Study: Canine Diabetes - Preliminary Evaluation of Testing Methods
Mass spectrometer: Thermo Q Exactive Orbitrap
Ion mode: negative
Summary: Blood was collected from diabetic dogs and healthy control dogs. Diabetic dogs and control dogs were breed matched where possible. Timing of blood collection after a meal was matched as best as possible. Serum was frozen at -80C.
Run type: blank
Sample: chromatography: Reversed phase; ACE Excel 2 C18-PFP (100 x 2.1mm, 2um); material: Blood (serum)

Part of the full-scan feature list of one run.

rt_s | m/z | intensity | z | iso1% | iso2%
3 | 108.0203 | 3.2e5 | - | - | -
3 | 157.0519 | 2.2e5 | - | - | -
3 | 127.0179 | 2.2e5 | - | - | -
3 | 119.0250 | 1.8e5 | - | - | -
3 | 124.0153 | 1.6e5 | - | - | -
3 | 138.0422 | 1.6e5 | - | - | -
3 | 126.9360 | 3.3e5 | - | - | -
3 | 134.0473 | 3.2e5 | - | - | -
3 | 90.0094 | 3.2e5 | - | - | -
3 | 110.0360 | 3.1e5 | - | - | -
3 | 122.0473 | 2.7e5 | - | - | -
3 | 94.0044 | 2.7e5 | - | - | -
3 | 144.0316 | 2.6e5 | - | - | -
3 | 200.0439 | 2.5e5 | - | - | -
3 | 188.0327 | 2.4e5 | - | - | -
3 | 83.0358 | 2.2e5 | - | - | -
3 | 133.0521 | 2.0e5 | - | - | -
3 | 199.0486 | 2.0e5 | - | - | -
3 | 203.9368 | 2.0e5 | - | - | -
3 | 184.0376 | 1.9e5 | - | - | -
3 | 202.0483 | 1.8e5 | - | - | -
3 | 148.0266 | 1.7e5 | - | - | -
3 | 162.0422 | 1.6e5 | - | - | -
3 | 189.0531 | 1.6e5 | - | - | -
3 | 187.0486 | 1.6e5 | - | - | -
3 | 194.0303 | 1.4e5 | - | - | -
3 | 227.0549 | 1.4e5 | - | - | -
3 | 187.0375 | 1.4e5 | - | - | -
3 | 96.0200 | 1.4e5 | - | - | -
3 | 176.0215 | 1.3e5 | - | - | -
3 | 164.0579 | 1.3e5 | - | - | -
3 | 189.0642 | 1.3e5 | - | - | -
3 | 173.0580 | 1.3e5 | - | - | -
3 | 162.0533 | 1.2e5 | - | - | -
3 | 161.0580 | 1.2e5 | - | - | -
3 | 186.0533 | 1.1e5 | - | - | -
3 | 228.0388 | 1.1e5 | - | - | -
3 | 137.0470 | 1.0e5 | - | - | -
3 | 212.0438 | 1.0e5 | - | - | -
3 | 214.0596 | 9.9e4 | - | - | -
3 | 215.0436 | 9.8e4 | - | - | -
3 | 203.0318 | 9.8e4 | - | - | -
3 | 123.0565 | 9.2e4 | - | - | -
3 | 168.9897 | 9.2e4 | - | - | -
3 | 201.0641 | 8.5e4 | - | - | -
3 | 226.0596 | 8.4e4 | - | - | -
3 | 201.0532 | 8.4e4 | - | - | -
3 | 229.0590 | 8.1e4 | - | - | -
3 | 242.0656 | 8.0e4 | - | - | -
3 | 216.0639 | 8.0e4 | - | - | -
3 | 198.0533 | 7.9e4 | - | - | -
3 | 230.0544 | 7.6e4 | - | - | -
3 | 176.0581 | 7.3e4 | - | - | -
3 | 186.0784 | 7.0e4 | - | - | -
3 | 171.0675 | 6.9e4 | - | - | -
3 | 207.0749 | 6.5e4 | - | - | -
3 | 160.0629 | 6.1e4 | - | - | -
3 | 242.0543 | 5.9e4 | - | - | -
3 | 213.0643 | 5.8e4 | - | - | -
3 | 200.0688 | 5.8e4 | - | - | -
3 | 214.0483 | 5.7e4 | - | - | -
3 | 227.0434 | 5.2e4 | - | - | -
3 | 199.0373 | 5.1e4 | - | - | -
3 | 126.9051 | 5.0e4 | - | - | -
3 | 177.0424 | 4.6e4 | - | - | -
3 | 230.0429 | 4.1e4 | - | - | -
3 | 208.0709 | 4.0e4 | - | - | -
4 | 165.0412 | 3.2e5 | - | - | -
4 | 830.5919 | 3.0e5 | - | - | -
4 | 123.9021 | 2.5e5 | - | - | -
4 | 149.9945 | 2.4e5 | - | - | -
4 | 802.5605 | 2.2e5 | - | - | -
4 | 306.9190 | 1.8e5 | - | - | -
4 | 84.9507 | 1.8e5 | - | - | -
4 | 828.5758 | 1.8e5 | - | - | -
4 | 82.0406 | 1.5e5 | - | - | -
4 | 179.0194 | 1.1e5 | - | - | -
4 | 162.9824 | 9.3e4 | - | - | -
4 | 374.9066 | 7.7e4 | - | - | -
4 | 308.9158 | 6.5e4 | - | - | -
4 | 118.9927 | 6.1e4 | - | - | -
4 | 173.0826 | 6.0e4 | - | - | -
4 | 118.9270 | 3.0e5 | - | - | -
4 | 109.9860 | 2.8e5 | - | - | -
4 | 99.9255 | 2.2e5 | - | - | -
4 | 194.9243 | 2.1e5 | - | - | -
4 | 148.9188 | 1.7e5 | - | - | -
4 | 384.9353 | 1.6e5 | - | - | -
4 | 260.9162 | 1.6e5 | - | - | -
4 | 252.9034 | 1.5e5 | - | - | -
4 | 216.8536 | 1.5e5 | - | - | -
4 | 328.9041 | 1.4e5 | - | - | -
4 | 114.9898 | 1.4e5 | - | - | -
4 | 452.9227 | 8.4e4 | - | - | -
4 | 316.8742 | 8.1e4 | - | - | -
4 | 102.9327 | 7.3e4 | - | - | -
4 | 384.8620 | 6.6e4 | - | - | -
4 | 250.8860 | 6.0e4 | - | - | -
4 | 219.0257 | 4.6e4 | - | - | -
4 | 394.8907 | 2.7e5 | - | - | -
